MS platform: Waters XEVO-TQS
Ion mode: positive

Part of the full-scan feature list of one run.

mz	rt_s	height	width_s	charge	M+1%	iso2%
386.539	251	4.8e6	46	-	-	-
407.981	251	4.7e6	41	-	-	-
225.886	251	4.7e6	134	-	-	-
407.725	251	4.6e6	35	-	-	-
226.142	251	4.4e6	35	-	-	-
246.944	254	8.0e6	61	-	-	-
345.960	254	7.9e6	134	-	-	-
288.163	254	7.9e6	103	-	-	-
247.072	254	7.8e6	50	-	-	-
359.401	254	7.5e6	122	-	-	-
314.981	254	7.4e6	115	-	-	-
303.076	254	7.3e6	115	-	-	-
286.947	254	7.3e6	96	-	-	-
303.012	254	7.2e6	109	-	-	-
314.661	254	7.1e6	106	-	-	-
359.593	254	7.0e6	77	-	-	-
314.597	254	7.0e6	112	-	-	-
359.465	254	6.9e6	80	-	-	-
289.251	254	6.9e6	109	-	-	-
246.624	254	6.6e6	68	-	-	-
246.880	254	6.6e6	87	-	-	-
246.688	254	6.5e6	52	-	-	-
329.830	254	6.2e6	115	-	-	-
330.022	254	6.2e6	122	-	-	-
315.877	254	6.2e6	71	-	-	-
315.685	254	6.1e6	19	-	-	-
350.888	254	6.0e6	112	-	-	-
287.523	254	5.9e6	65	-	-	-
315.237	254	5.8e6	61	-	-	-
456.689	254	5.8e6	122	-	-	-
301.988	254	5.7e6	122	-	-	-
315.941	254	5.6e6	103	-	-	-
456.753	254	5.6e6	134	-	-	-
345.640	254	5.6e6	144	-	-	-
315.749	254	5.5e6	80	-	-	-
350.632	254	5.5e6	93	-	-	-
402.796	254	5.4e6	122	-	-	-
350.952	254	5.1e6	122	-	-	-
311.973	254	5.1e6	28	-	-	-
370.794	254	5.0e6	31	-	-	-
